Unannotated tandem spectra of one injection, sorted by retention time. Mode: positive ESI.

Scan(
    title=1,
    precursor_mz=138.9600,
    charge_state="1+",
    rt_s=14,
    mz=[138.964, 114.089, 110.071, 98.984, 94.065, 84.081, 74.097],
    rel=[3, 12, 5, 3, 4, 4, 100]
)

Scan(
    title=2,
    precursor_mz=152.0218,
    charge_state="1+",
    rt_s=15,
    mz=[152.022, 137.095, 134.060, 132.862, 129.020, 128.019, 121.034, 114.055, 110.008, 105.003, 102.022, 101.025, 100.024, 94.929, 86.993, 82.014, 68.982],
    rel=[100, 14, 44, 3, 6, 16, 3, 4, 3, 3, 2, 4, 10, 5, 4, 3, 3]
)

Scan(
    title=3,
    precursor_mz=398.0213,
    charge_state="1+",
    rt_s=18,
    mz=[398.020, 292.017, 291.016, 274.007, 273.005, 250.093, 209.045, 191.033, 184.012, 166.002, 148.060, 148.004, 147.076, 136.062, 130.050, 126.022, 102.055, 97.028],
    rel=[5, 7, 71, 3, 35, 6, 2, 3, 7, 3, 5, 100, 3, 5, 3, 6, 2, 3]
)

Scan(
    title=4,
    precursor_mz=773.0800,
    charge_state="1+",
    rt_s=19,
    mz=[410.437, 398.031, 360.708, 323.987, 273.018, 183.033, 148.004, 147.112, 86.003, 63.075, 55.976],
    rel=[7, 28, 6, 5, 44, 5, 100, 5, 5, 4, 4]
)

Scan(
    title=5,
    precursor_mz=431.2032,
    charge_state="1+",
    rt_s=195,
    mz=[431.204, 327.905, 246.744, 219.915, 155.023, 136.061, 130.105, 104.107, 89.987, 86.096],
    rel=[100, 7, 7, 6, 6, 7, 7, 7, 5, 10]
)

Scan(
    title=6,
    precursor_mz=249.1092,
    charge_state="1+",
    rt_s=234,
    mz=[249.109, 210.920, 202.838, 192.912, 153.016, 117.069, 109.028, 107.049, 85.028, 84.960],
    rel=[100, 6, 7, 20, 6, 7, 7, 12, 8, 16]
)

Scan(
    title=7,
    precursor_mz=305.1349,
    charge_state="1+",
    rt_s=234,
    mz=[305.135, 273.759, 184.073, 166.931, 104.107, 91.055, 86.096],
    rel=[100, 8, 7, 6, 13, 6, 7]
)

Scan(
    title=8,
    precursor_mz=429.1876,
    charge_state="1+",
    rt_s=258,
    mz=[348.297, 311.041, 294.861, 91.915],
    rel=[97, 80, 91, 100]
)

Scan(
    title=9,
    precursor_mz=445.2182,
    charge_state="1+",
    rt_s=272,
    mz=[445.221, 281.283, 169.026, 149.093, 112.999],
    rel=[100, 4, 28, 3, 17]
)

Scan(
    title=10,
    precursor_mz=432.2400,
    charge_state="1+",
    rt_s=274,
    mz=[414.234, 413.231, 399.215, 264.038, 205.794, 184.072, 104.107, 93.070, 65.999],
    rel=[78, 100, 66, 57, 51, 51, 64, 42, 42]
)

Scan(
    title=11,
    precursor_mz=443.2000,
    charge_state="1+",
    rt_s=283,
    mz=[443.204, 129.102, 78.918],
    rel=[100, 6, 6]
)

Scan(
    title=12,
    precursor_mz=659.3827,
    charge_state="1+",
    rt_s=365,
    mz=[659.380, 385.188, 368.183, 367.179, 350.170, 349.168, 331.157, 267.089],
    rel=[4, 5, 6, 67, 6, 100, 21, 5]
)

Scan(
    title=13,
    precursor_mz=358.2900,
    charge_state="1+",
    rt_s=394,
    mz=[341.178, 335.206, 318.212, 317.208],
    rel=[15, 3, 10, 100]
)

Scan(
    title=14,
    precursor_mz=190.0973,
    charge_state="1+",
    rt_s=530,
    mz=[190.094, 173.081, 172.087, 149.082, 149.023, 148.087, 108.056, 107.060],
    rel=[100, 10, 7, 11, 8, 13, 7, 5]
)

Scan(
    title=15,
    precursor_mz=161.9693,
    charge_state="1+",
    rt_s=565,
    mz=[134.070, 105.034],
    rel=[100, 92]
)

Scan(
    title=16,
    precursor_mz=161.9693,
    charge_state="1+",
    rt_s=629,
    mz=[90.798, 66.233, 57.149, 54.271, 54.102],
    rel=[100, 85, 75, 76, 99]
)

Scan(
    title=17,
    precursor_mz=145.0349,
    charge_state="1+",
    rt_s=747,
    mz=[126.955, 122.019, 121.966, 118.967, 104.008, 103.955, 97.007, 90.948, 84.960, 72.937, 62.929, 55.935],
    rel=[7, 100, 78, 5, 4, 10, 4, 5, 15, 4, 15, 4]
)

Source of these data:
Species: Mus musculus
Acquired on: Q Exactive
Preparation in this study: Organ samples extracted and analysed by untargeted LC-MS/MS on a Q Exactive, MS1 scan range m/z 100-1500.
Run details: material: heart; sex: female
Data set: ABX 3D Mouse Plates 22-28
